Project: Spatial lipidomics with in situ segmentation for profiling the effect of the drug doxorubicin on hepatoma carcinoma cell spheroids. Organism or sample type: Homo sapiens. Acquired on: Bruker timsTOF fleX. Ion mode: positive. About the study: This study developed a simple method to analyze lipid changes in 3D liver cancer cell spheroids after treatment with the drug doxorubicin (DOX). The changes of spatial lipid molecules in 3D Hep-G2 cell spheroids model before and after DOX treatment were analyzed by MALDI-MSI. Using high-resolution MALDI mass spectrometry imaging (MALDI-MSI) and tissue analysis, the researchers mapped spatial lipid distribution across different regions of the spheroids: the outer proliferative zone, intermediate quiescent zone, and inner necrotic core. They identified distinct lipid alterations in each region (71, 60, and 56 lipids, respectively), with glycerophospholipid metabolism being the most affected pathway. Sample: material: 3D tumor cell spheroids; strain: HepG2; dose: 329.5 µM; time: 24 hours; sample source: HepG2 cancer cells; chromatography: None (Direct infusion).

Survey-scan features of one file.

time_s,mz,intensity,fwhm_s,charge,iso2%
704,247.085,4.3e3,0,1,-
704,344.965,4.1e3,1,1,-
704,361.967,1.1e4,1,-,-
704,433.233,5.1e3,1,-,-
705,527.152,3.8e3,0,1,-
705,395.111,6.8e3,0,1,-
707,788.604,4.7e3,2,1,11
707,760.575,2.2e4,2,1,13
707,732.545,1.8e4,1,1,22
707,782.558,1.4e4,2,1,-
707,786.591,1.0e4,1,1,-
707,758.560,9.6e3,1,1,-
707,706.529,7.0e3,1,1,8
707,808.573,7.0e3,2,1,-
707,780.542,4.4e3,2,-,-
707,810.588,4.1e3,2,-,-
708,273.036,1.1e4,1,1,-
708,754.526,8.9e3,2,-,-
711,395.111,6.6e3,1,1,7
711,261.084,4.3e3,1,1,7
711,283.066,3.9e3,0,1,7
711,760.575,1.5e4,1,-,-
711,732.545,1.1e4,1,1,30
711,361.967,1.1e4,1,1,8
711,433.233,5.2e3,1,1,-
711,344.965,4.3e3,1,1,-
711,245.041,4.1e3,1,-,-
712,366.104,1.8e4,1,1,-
712,527.152,4.6e3,1,1,5
712,395.111,4.4e3,1,1,-
714,395.111,6.3e3,1,1,-
714,760.575,1.6e4,1,1,13
714,786.591,1.4e4,1,1,-
714,732.545,1.2e4,1,1,-
714,758.560,8.9e3,1,1,-
714,808.573,7.5e3,1,1,-
714,780.541,4.6e3,1,1,-
715,754.526,7.0e3,1,1,-
715,782.557,9.3e3,1,1,28
715,706.529,4.5e3,1,1,-
715,788.604,3.8e3,0,1,9
716,754.526,7.7e3,0,-,-
716,395.111,5.3e3,1,-,-
717,273.036,1.1e4,1,-,-
717,381.074,3.8e3,0,1,-
717,760.575,2.1e4,1,1,13
717,732.544,1.6e4,1,1,24
717,782.557,1.4e4,1,1,-
717,786.591,1.0e4,1,1,-
717,758.559,9.3e3,1,1,-
717,706.529,7.2e3,1,1,10
717,361.967,5.0e3,1,-,-
717,810.588,3.9e3,1,1,29
718,808.572,7.6e3,1,1,-
718,780.541,5.1e3,1,1,-
719,273.036,6.2e3,0,-,-
719,395.111,5.3e3,1,1,-
720,760.575,1.3e4,1,1,12
720,732.544,9.1e3,1,1,-
720,786.591,7.2e3,1,1,26
720,758.559,5.5e3,1,1,-
720,361.967,1.1e4,0,1,6
720,247.085,6.0e3,0,1,-
720,433.233,4.9e3,0,1,-
720,344.964,4.3e3,0,1,-
720,357.973,4.1e3,0,1,20
720,245.041,3.9e3,0,-,-
720,273.036,2.1e4,1,1,-
721,527.152,5.0e3,1,1,-
721,395.111,4.9e3,1,1,-
721,366.104,2.1e4,1,-,-
721,433.233,4.4e3,2,-,-
721,361.967,6.7e3,1,-,-
722,273.035,1.1e4,0,1,-
722,395.111,6.4e3,1,1,5
722,527.151,6.2e3,0,1,6
723,760.575,1.5e4,0,1,-
723,732.545,1.3e4,0,-,-
723,786.591,1.2e4,0,1,-
723,758.560,9.6e3,0,1,-
723,361.967,4.2e3,0,-,-
724,273.036,1.5e4,0,1,-
724,788.603,4.0e3,1,-,-
724,395.111,6.2e3,1,1,-
726,273.035,1.3e4,0,1,-
726,734.557,4.9e3,1,-,-
726,706.529,5.8e3,1,1,12
726,754.526,8.0e3,1,1,-
726,395.111,4.4e3,1,-,-
726,782.557,1.3e4,2,1,-
726,808.573,7.5e3,1,1,-
726,760.575,1.9e4,2,1,-
726,732.544,1.4e4,2,1,-
726,786.591,1.0e4,1,1,-
726,758.560,8.1e3,2,1,-
726,780.542,4.6e3,1,1,-
726,784.570,3.8e3,2,1,-
727,273.035,1.1e4,0,1,-
728,395.111,5.7e3,1,1,5
728,760.575,1.3e4,1,1,-
728,732.545,7.9e3,1,1,-
728,786.591,6.5e3,1,1,-
728,758.559,5.0e3,1,1,-
728,361.967,4.8e3,1,1,-
729,184.070,1.7e4,0,-,-
729,760.575,9.0e3,2,1,-
729,732.545,7.6e3,2,1,-
729,758.560,4.4e3,2,1,-
729,395.111,5.8e3,1,1,5
729,527.152,7.2e3,1,1,6
729,361.967,7.2e3,2,-,-
729,273.036,2.2e4,2,-,-
729,433.233,3.9e3,2,1,-
731,395.111,6.8e3,1,1,-
731,786.591,4.7e3,1,1,-
732,786.591,8.0e3,1,1,-
732,758.560,6.1e3,1,1,-
732,273.036,1.0e4,1,1,-
732,395.111,6.8e3,1,1,3
732,457.014,8.6e3,0,-,-
732,732.544,1.0e4,1,1,-
732,782.558,8.9e3,1,1,30
732,754.526,5.5e3,1,1,-
732,808.573,4.4e3,1,-,-
733,758.559,6.6e3,0,-,-
733,786.591,6.5e3,0,-,-
733,808.573,4.7e3,0,1,-
733,706.529,4.6e3,0,-,-
733,780.542,4.2e3,0,-,-
734,273.036,7.7e3,1,1,4
735,395.111,4.1e3,1,-,-
735,782.557,1.4e4,1,1,22
735,732.544,1.2e4,1,1,-
735,273.036,8.2e3,1,1,-
735,754.526,8.0e3,1,1,-
735,761.579,7.6e3,1,1,-
735,780.542,4.6e3,1,1,-
735,810.587,3.8e3,1,1,25
735,760.575,1.6e4,1,-,-
735,786.591,8.7e3,1,1,-
735,758.560,7.0e3,1,1,-
736,808.574,8.6e3,0,-,-
736,395.111,4.7e3,1,1,-
737,273.036,2.0e4,0,1,-
737,361.967,5.1e3,0,1,7
737,361.967,7.1e3,2,1,-
737,761.579,5.5e3,1,-,-
738,239.103,5.0e3,2,1,-
738,527.152,8.1e3,2,1,6
739,365.125,4.3e3,2,-,-
739,395.111,7.1e3,3,1,-
740,786.591,8.8e3,1,1,-
740,758.560,6.4e3,1,1,-
741,184.070,2.1e4,1,1,-
741,273.036,1.2e4,0,1,-
741,732.545,1.0e4,1,1,-
742,782.558,9.7e3,1,-,-
742,754.526,6.7e3,1,1,30
742,273.036,9.7e3,1,1,-
742,783.561,4.9e3,1,-,-
743,760.576,1.4e4,1,1,13
743,273.036,7.5e3,0,1,-
743,706.529,4.2e3,1,1,-
744,395.111,4.6e3,0,-,-
744,786.591,7.2e3,1,1,-
744,808.573,5.7e3,2,-,-
745,395.111,5.6e3,1,1,-
745,273.036,2.1e4,0,1,-
745,361.967,5.6e3,0,-,-
745,758.560,5.3e3,1,1,-
746,760.576,1.3e4,1,1,-
746,732.545,9.3e3,2,1,22
746,361.967,8.6e3,2,1,7
746,786.591,6.6e3,1,1,27
746,433.233,5.0e3,0,1,12
746,758.560,5.0e3,1,1,-
746,261.084,4.2e3,1,1,6
746,527.152,7.3e3,2,1,6
746,239.103,5.4e3,2,1,-
746,203.050,4.0e3,2,1,-
746,395.111,9.4e3,2,1,-
746,501.115,4.2e3,2,1,-
746,381.075,4.0e3,2,1,11
747,357.973,3.8e3,1,1,-
749,273.036,9.8e3,1,1,-
749,786.591,1.5e4,1,1,-
749,758.560,1.2e4,1,1,-
749,808.573,6.4e3,2,1,-
749,780.542,4.5e3,2,-,-
749,395.111,5.7e3,0,1,-
750,760.575,2.1e4,2,1,13
750,732.545,1.7e4,2,1,26
750,782.558,1.3e4,2,1,-
750,754.526,8.1e3,2,-,-
750,706.529,6.5e3,1,1,-
750,788.604,4.2e3,3,1,12
752,395.111,6.0e3,1,1,-
752,283.066,3.9e3,0,1,-
753,786.591,7.9e3,1,1,-
753,808.573,5.9e3,1,1,-
